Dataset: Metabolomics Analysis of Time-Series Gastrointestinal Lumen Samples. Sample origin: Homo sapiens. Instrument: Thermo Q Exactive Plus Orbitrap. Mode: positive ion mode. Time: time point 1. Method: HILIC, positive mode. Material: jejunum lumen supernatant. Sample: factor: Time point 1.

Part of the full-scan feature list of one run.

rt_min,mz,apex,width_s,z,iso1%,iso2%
5.23,214.030,5.5e5,5,-,-,-
5.23,136.076,1.8e5,9,-,-,-
5.23,124.076,1.5e6,3,-,-,-
5.23,89.042,3.9e5,2,-,-,-
5.23,196.181,1.4e5,10,-,-,-
5.24,165.114,1.6e5,16,-,-,-
5.24,88.112,1.9e6,22,-,-,-
5.24,60.045,1.3e6,4,-,-,-
5.24,114.067,5.5e5,3,-,-,-
5.24,214.151,3.9e5,3,-,-,-
5.24,275.075,1.4e5,3,-,-,-
5.25,77.039,1.8e6,2,-,-,-
5.25,84.081,1.1e6,14,-,-,-
5.25,73.065,1.4e5,4,-,-,-
5.25,103.956,2.8e5,63,-,-,-
5.26,198.177,2.0e5,3,-,-,-
5.28,88.112,2.0e6,4,1,7,-
5.28,60.045,1.1e6,2,-,-,-
5.28,123.100,5.8e5,11,-,-,-
5.28,414.237,1.1e6,3,1,23,-
5.28,450.308,2.2e5,2,-,-,-
5.28,436.219,1.5e5,3,-,-,-
5.28,432.389,1.3e5,7,-,-,-
5.29,86.097,8.2e5,2,-,-,-
5.29,437.313,2.0e5,2,-,-,-
5.31,77.039,1.6e6,10,1,10,-
5.31,86.097,1.2e6,2,-,-,-
5.31,717.592,1.0e6,3,1,41,11
5.31,214.034,6.8e5,7,1,11,-
5.31,61.040,5.9e5,24,-,-,-
5.31,203.139,4.3e5,2,-,-,-
5.31,382.135,4.2e5,3,-,-,-
5.31,214.144,4.0e5,3,-,-,-
5.31,354.104,4.0e5,3,-,-,-
5.31,739.574,1.4e5,2,-,-,-
5.31,60.045,1.2e6,2,-,-,-
5.31,359.059,3.3e5,3,1,10,-
5.31,214.116,1.5e5,9,-,-,-
5.31,180.102,1.3e5,3,-,-,-
5.32,74.097,1.7e6,11,-,-,-
5.32,107.071,1.8e5,55,-,-,-
5.33,108.132,1.4e6,1,-,-,-
5.33,250.141,1.4e5,2,-,-,-
5.33,88.112,1.9e6,5,-,-,-
5.33,112.158,9.8e5,3,-,-,-
5.33,143.118,1.7e5,3,-,-,-
5.34,80.050,2.5e5,35,-,-,-
5.35,60.081,1.5e5,6,-,-,-
5.35,376.172,1.5e5,3,-,-,-
5.35,105.104,4.3e5,3,-,-,-
5.35,214.957,2.1e5,4,-,-,-
5.35,213.228,2.1e5,6,-,-,-
5.35,105.114,1.6e5,3,-,-,-
5.35,161.071,1.4e5,2,-,-,-
5.35,104.401,1.4e5,1,-,-,-
5.35,103.815,1.4e5,1,-,-,-
5.36,115.168,2.2e5,3,-,-,-
5.36,232.097,2.2e5,2,-,-,-
5.37,146.981,1.0e6,99,-,-,-
5.37,111.092,4.0e5,70,-,-,-
5.37,358.162,1.9e5,3,-,-,-
5.37,450.162,1.9e6,4,1,22,3
5.37,163.133,1.1e6,65,-,-,-
5.37,335.086,1.4e5,2,-,-,-
5.38,455.117,1.8e6,3,1,19,-
5.38,214.147,7.1e5,7,-,-,-
5.38,214.036,4.6e5,3,-,-,-
5.38,441.135,1.5e5,3,-,-,-
5.38,243.135,1.4e5,5,-,-,-
5.39,302.197,3.3e5,3,-,-,-
5.39,471.091,2.6e5,3,-,-,-
5.39,198.177,2.3e5,3,-,-,-
5.39,127.087,2.2e5,3,-,-,-
5.39,142.004,2.0e5,15,-,-,-
5.39,80.948,1.7e5,22,-,-,-
5.39,60.058,1.7e5,14,-,-,-
5.40,102.128,2.0e6,8,-,-,-
5.40,170.082,2.9e5,3,-,-,-
5.40,60.064,4.2e5,13,-,-,-
5.41,88.112,1.8e6,1,-,-,-
5.41,214.113,1.8e5,7,-,-,-
5.42,124.087,5.0e5,10,-,-,-
5.42,163.123,6.9e5,4,1,10,-
5.42,118.087,6.4e5,38,-,-,-
5.42,214.151,3.2e5,3,-,-,-
5.43,88.112,1.6e6,10,-,-,-
5.44,214.031,6.7e5,6,1,12,-
5.45,197.102,1.5e5,3,-,-,-
5.45,84.081,9.5e5,4,-,-,-
5.45,226.145,6.1e5,3,1,11,-
5.45,109.029,1.5e5,3,-,-,-
5.45,81.045,1.3e5,2,-,-,-
5.46,477.308,5.8e5,3,1,31,-
5.46,246.171,2.0e5,5,-,-,-
5.46,499.291,1.6e5,3,-,-,-
5.47,158.154,2.2e5,3,-,-,-
5.47,344.219,1.5e5,3,-,-,-
5.48,510.357,1.2e6,2,1,26,-
5.48,124.087,4.6e5,3,-,-,-
5.48,189.074,3.3e5,3,-,-,-
5.48,532.339,1.4e5,2,-,-,-
5.49,72.081,2.2e6,3,1,5,-
5.49,123.100,4.2e5,40,-,-,-
5.50,60.045,1.1e6,5,-,-,-
5.50,100.079,1.4e5,1,-,-,-
5.51,77.039,2.0e6,7,-,-,-
5.51,60.064,4.3e5,2,-,-,-
5.51,214.064,1.3e5,5,-,-,-
5.52,111.056,5.9e5,2,-,-,-
5.52,240.145,1.7e5,4,-,-,-
5.52,159.113,1.4e5,3,-,-,-
5.52,410.212,1.5e5,3,-,-,-
5.52,180.087,1.4e5,4,-,-,-
5.53,74.097,1.5e6,2,-,-,-
5.53,79.021,2.2e5,25,-,-,-
5.54,299.161,6.1e5,3,1,17,-
5.54,378.239,4.3e5,2,1,17,-
5.54,275.028,2.0e5,4,-,-,-
5.54,233.043,1.6e5,4,-,-,-
5.54,102.128,1.4e6,1,-,-,-
5.54,400.222,1.5e5,2,-,-,-
5.55,392.255,2.0e5,2,-,-,-
5.55,302.197,1.3e5,3,-,-,-
5.55,142.004,2.2e5,7,-,-,-
5.56,102.128,1.4e6,8,-,-,-
5.56,223.989,2.4e5,70,-,-,-
5.56,275.074,1.5e5,9,-,-,-
5.56,196.181,1.4e5,15,-,-,-
5.56,77.039,1.8e6,4,1,8,-
5.56,116.107,2.8e5,4,-,-,-
5.56,166.073,1.7e5,2,-,-,-
5.56,60.081,1.7e5,2,-,-,-
5.57,124.087,4.1e5,26,-,-,-
5.57,198.177,2.3e5,6,-,-,-
5.58,532.339,1.6e6,2,1,28,-
5.58,88.112,1.1e6,2,-,-,-
5.58,450.162,2.7e5,4,-,-,-
5.58,568.410,2.3e5,2,-,-,-
5.58,127.587,1.8e5,2,-,-,-
5.59,138.092,5.3e5,4,1,4,-
5.59,95.049,4.7e5,15,-,-,-
5.59,548.313,2.7e5,2,-,-,-
5.59,142.004,2.2e5,6,-,-,-
5.59,478.193,2.0e5,7,-,-,-
5.59,230.176,1.9e5,3,-,-,-
5.60,416.324,2.0e5,2,-,-,-
5.61,85.132,1.6e6,2,-,-,-
5.61,380.253,4.9e5,3,1,20,-
5.61,202.181,3.5e5,3,-,-,-
5.62,74.097,1.5e6,2,-,-,-
5.62,194.118,2.0e5,3,-,-,-
5.63,455.117,2.1e5,7,-,-,-
5.63,60.045,1.3e6,6,-,-,-
5.64,68.130,3.4e5,2,-,-,-
5.65,169.258,2.2e6,3,1,4,-
5.65,77.039,1.8e6,4,-,-,-
5.65,66.116,7.0e5,4,-,-,-
5.65,60.064,4.8e5,8,-,-,-
5.65,86.129,2.0e5,3,-,-,-
5.65,218.081,1.8e5,2,-,-,-
5.66,214.034,6.7e5,11,1,12,-
5.66,68.130,4.3e5,3,-,-,-
5.66,84.126,4.6e5,3,-,-,-
5.66,142.004,1.8e5,5,-,-,-
5.66,536.343,1.4e5,2,-,-,-
5.67,514.361,7.1e5,2,1,31,-
5.67,431.266,2.1e5,2,-,-,-
5.68,358.271,1.4e6,3,1,22,-
5.68,88.112,1.1e6,2,-,-,-
5.68,214.031,5.6e5,5,-,-,-
5.68,60.045,1.1e6,3,-,-,-
5.68,135.102,5.5e5,18,-,-,-
5.68,214.068,2.1e5,12,-,-,-
5.68,80.050,1.8e5,8,-,-,-
5.68,201.103,1.7e5,3,-,-,-
5.69,102.128,1.3e6,8,-,-,-
5.70,84.081,6.8e5,2,-,-,-
5.70,133.072,1.9e6,3,-,-,-
5.70,61.040,7.0e5,4,-,-,-
5.70,171.028,3.7e5,3,-,-,-
5.70,113.108,2.7e5,31,-,-,-
5.70,287.119,1.4e5,2,-,-,-
5.71,102.128,1.0e6,2,-,-,-
5.71,178.130,2.3e5,3,-,-,-
5.72,380.156,1.5e5,2,-,-,-
5.72,214.146,5.7e5,4,-,-,-
5.72,214.030,5.2e5,3,-,-,-
5.72,127.073,2.7e5,2,-,-,-
5.72,385.112,2.0e5,7,-,-,-
5.72,426.240,1.3e5,2,-,-,-
5.73,74.097,1.9e6,9,-,-,-
5.73,88.112,1.2e6,3,-,-,-
5.73,194.186,1.8e5,2,-,-,-
5.74,214.143,2.9e5,2,-,-,-
5.75,478.193,9.6e5,3,1,22,-
5.75,247.167,8.5e5,58,-,-,-
5.75,455.117,7.2e5,3,1,16,-
5.75,450.162,6.2e5,3,1,22,-
5.75,471.091,2.6e5,3,1,12,-
5.75,77.039,2.0e6,8,-,-,-
5.75,214.149,6.4e5,3,-,-,-
5.75,275.111,2.6e5,3,-,-,-
5.76,466.294,4.5e5,2,-,-,-
5.77,214.144,3.7e5,2,-,-,-
5.77,154.087,1.4e5,5,-,-,-
5.78,267.146,1.6e6,2,1,13,-
5.78,88.112,1.0e6,7,-,-,-
5.78,279.171,1.2e6,3,1,18,-
5.78,95.049,4.5e5,4,-,-,-
5.78,301.153,2.0e5,2,-,-,-
5.78,196.180,1.4e5,17,-,-,-
5.80,102.128,1.1e6,1,-,-,-
5.80,60.045,1.0e6,4,-,-,-
5.80,214.146,6.5e5,2,-,-,-
5.80,103.956,2.3e5,50,-,-,-
5.80,443.324,1.8e5,3,-,-,-
5.81,72.081,4.0e5,5,-,-,-
5.81,60.058,2.0e5,19,-,-,-
5.82,84.081,6.7e5,4,-,-,-
5.82,214.032,6.2e5,9,-,-,-
5.82,102.128,1.1e6,2,-,-,-
5.82,210.124,4.1e5,2,-,-,-
5.83,392.255,2.5e5,3,1,16,-
5.83,200.092,1.8e5,3,-,-,-
5.83,380.156,1.5e5,4,-,-,-
5.83,60.064,5.3e5,2,-,-,-
5.84,385.112,2.8e5,5,-,-,-
5.84,254.223,1.8e5,7,-,-,-
5.84,78.042,1.7e5,8,-,-,-
5.85,102.128,1.0e6,3,-,-,-
5.85,84.081,6.8e5,2,-,-,-
5.85,77.090,1.7e5,2,-,-,-
5.85,110.060,1.9e6,5,-,-,-
5.85,220.120,1.6e6,3,1,8,-
5.85,214.149,6.5e5,9,1,12,-
5.85,214.029,4.1e5,3,-,-,-
5.86,127.123,7.3e5,1,-,-,-
5.86,95.049,5.0e5,14,-,-,-
5.86,232.155,4.0e5,3,-,-,-
5.86,444.381,2.4e5,14,-,-,-
5.86,214.116,1.8e5,8,-,-,-
5.86,158.030,1.5e5,5,-,-,-
5.86,504.250,1.4e5,2,-,-,-
5.87,488.276,7.1e5,2,1,27,-
5.87,214.145,5.7e5,3,1,13,-
5.87,248.212,2.5e5,2,-,-,-
5.87,510.257,1.8e5,2,-,-,-
5.88,161.092,3.9e5,3,-,-,-
5.88,118.086,8.0e5,4,-,-,-
5.88,450.162,1.8e5,3,-,-,-
5.89,127.123,1.4e6,3,1,9,-
5.89,84.081,1.2e6,4,1,6,-
5.89,214.035,5.2e5,4,-,-,-
5.89,142.004,2.0e5,7,-,-,-
5.89,455.117,1.7e5,3,-,-,-
5.89,60.058,1.7e5,3,-,-,-
5.90,313.155,9.8e5,3,1,24,-
5.90,80.050,1.9e5,8,-,-,-
5.90,335.138,1.8e5,2,-,-,-
5.91,102.128,1.0e6,6,-,-,-
5.91,505.242,2.4e5,2,1,30,-
5.91,313.104,1.5e5,3,-,-,-
5.91,500.287,1.4e5,2,-,-,-
5.91,74.097,1.9e6,11,-,-,-
5.91,60.045,1.0e6,3,-,-,-
5.92,60.064,4.6e5,6,-,-,-
5.92,72.081,2.1e5,6,-,-,-
5.92,199.108,1.5e5,2,-,-,-
5.93,77.039,1.7e6,3,-,-,-
5.93,463.292,1.5e5,2,1,18,-
5.93,142.004,2.1e5,3,-,-,-
5.94,134.118,1.7e5,2,-,-,-
5.95,184.986,1.4e5,19,-,-,-
5.95,118.086,8.5e5,3,-,-,-
5.95,481.401,4.8e5,2,1,25,-
5.96,344.255,1.9e6,3,1,23,-
5.96,366.237,4.6e5,3,1,18,-
5.96,131.118,1.4e5,2,-,-,-
5.97,102.128,9.8e5,6,-,-,-
5.97,112.051,6.7e5,1,1,5,-
5.97,111.092,4.6e5,28,-,-,-
5.97,376.227,4.3e5,2,1,19,-
5.98,88.112,9.0e5,4,-,-,-
5.98,214.144,4.0e5,3,-,-,-
5.98,214.068,1.9e5,20,-,-,-
5.98,77.039,1.7e6,2,1,8,-
5.98,84.081,4.3e5,3,-,-,-
5.99,198.137,1.4e5,1,-,-,-
6.00,214.102,1.2e6,37,-,-,-
6.00,140.156,3.1e5,2,-,-,-
6.00,115.123,2.5e5,45,-,-,-
6.00,274.017,2.2e5,7,-,-,-
6.00,362.212,2.1e5,2,-,-,-
6.00,252.034,2.6e5,7,-,-,-
6.01,72.081,2.3e5,15,-,-,-
6.01,111.092,5.1e5,2,-,-,-
6.02,74.060,5.4e5,3,-,-,-
6.03,60.045,9.5e5,11,1,3,-
6.03,366.237,1.6e5,3,-,-,-
6.03,199.108,1.5e5,3,-,-,-
6.04,118.087,8.5e5,2,-,-,-
6.04,84.081,4.5e5,7,1,6,-
6.04,198.177,2.1e5,6,-,-,-
6.04,61.040,3.6e5,3,-,-,-
6.04,157.098,1.6e5,3,-,-,-
6.05,142.004,1.8e5,8,-,-,-
6.05,129.077,2.2e5,24,-,-,-
6.05,78.042,1.6e5,5,-,-,-
6.05,141.959,1.4e5,40,-,-,-
6.06,477.308,1.4e5,3,-,-,-
6.06,102.128,9.8e5,5,-,-,-
6.06,133.080,1.4e5,3,-,-,-
6.07,196.098,1.4e5,5,-,-,-
6.08,88.112,7.8e5,5,-,-,-
6.08,401.277,1.7e5,2,-,-,-
6.08,140.071,1.5e5,4,-,-,-
6.09,118.086,8.9e5,4,-,-,-
6.09,60.064,4.3e5,2,-,-,-
6.09,392.132,1.9e5,2,-,-,-
6.09,198.177,1.8e5,3,-,-,-
6.09,370.151,1.8e5,2,-,-,-
6.10,430.232,6.6e5,2,1,25,6
6.10,476.219,4.2e5,4,1,35,-
6.10,452.214,1.5e5,2,-,-,-
6.10,446.206,1.7e5,2,-,-,-
6.10,214.145,5.3e5,6,-,-,-
6.10,116.107,1.5e5,4,-,-,-
6.11,378.240,1.7e6,2,1,21,-
6.11,400.222,4.2e5,2,1,24,-
6.11,342.240,3.1e5,6,1,20,-
6.11,235.120,1.8e5,3,-,-,-
6.12,111.092,5.8e5,6,-,-,-
6.12,92.037,2.0e5,6,-,-,-
6.12,376.227,2.0e5,2,-,-,-
6.13,124.087,2.0e5,5,-,-,-
6.15,163.133,1.0e6,36,-,-,-
6.15,113.108,3.5e5,15,-,-,-
6.15,142.004,1.9e5,6,-,-,-
6.15,78.042,1.4e5,4,-,-,-
6.15,88.112,7.5e5,2,-,-,-
6.16,102.128,8.9e5,4,-,-,-
6.16,60.064,4.5e5,9,-,-,-
6.16,214.150,4.5e5,2,-,-,-
6.16,387.127,2.0e5,3,1,15,-
6.16,337.143,1.3e5,12,-,-,-
6.16,430.365,1.3e5,22,-,-,-
6.16,60.045,9.1e5,5,-,-,-
6.17,214.148,6.3e5,6,-,-,-
6.18,479.287,3.3e5,2,1,29,-
6.19,353.096,3.3e5,2,-,-,-
6.19,331.114,2.7e5,3,-,-,-
6.19,376.172,2.0e5,2,-,-,-
6.19,214.958,1.6e5,2,-,-,-
6.19,213.228,1.6e5,2,-,-,-
6.19,369.070,1.5e5,2,-,-,-
6.21,378.240,7.2e5,2,1,20,-
6.21,267.168,2.1e5,3,-,-,-
6.21,400.222,1.7e5,3,-,-,-
6.21,77.039,1.9e6,9,-,-,-
6.21,245.187,1.4e6,4,1,13,-
6.21,102.128,9.2e5,3,-,-,-
6.21,265.178,7.7e5,33,-,-,-
6.21,111.092,6.7e5,6,-,-,-
6.23,83.061,2.1e6,3,-,-,-
6.23,115.123,3.0e5,9,-,-,-
6.23,124.087,2.0e5,10,-,-,-
6.23,60.045,8.3e5,5,-,-,-
6.23,101.079,5.2e5,6,-,-,-
6.23,140.071,2.8e5,1,-,-,-
6.23,72.081,2.4e5,4,-,-,-
6.23,60.058,1.8e5,23,-,-,-
6.23,78.042,1.7e5,10,-,-,-
6.24,160.097,1.4e6,4,1,9,-
6.24,61.040,3.5e5,25,-,-,-
6.24,139.123,5.3e5,16,-,-,-
6.25,60.064,4.6e5,3,-,-,-
6.25,111.092,8.8e5,3,-,-,-
6.26,140.071,6.8e5,3,1,5,-
6.26,158.030,1.5e5,10,-,-,-
6.26,83.061,2.0e6,1,-,-,-
6.26,353.096,1.4e5,2,-,-,-
6.27,100.077,1.7e5,5,-,-,-
6.28,214.031,5.3e5,3,-,-,-
6.28,101.079,5.2e5,29,-,-,-
6.28,60.064,4.2e5,9,-,-,-
6.28,80.948,2.9e5,11,-,-,-
6.28,83.061,2.0e6,3,-,-,-
6.28,88.112,7.0e5,3,1,10,-
6.28,146.981,6.7e5,34,-,-,-
6.28,214.119,1.4e5,2,-,-,-
6.29,90.092,3.3e5,3,-,-,-
6.30,415.292,2.1e5,3,1,38,-
6.31,60.045,9.6e5,9,1,3,-
6.32,377.108,1.7e5,2,-,-,-
6.33,122.097,2.1e6,2,-,-,-
6.33,214.144,4.4e5,2,-,-,-
6.33,129.077,1.6e5,12,-,-,-
6.33,214.957,1.3e5,5,-,-,-
6.34,352.222,5.2e5,2,1,16,-
6.34,353.096,2.4e5,2,-,-,-
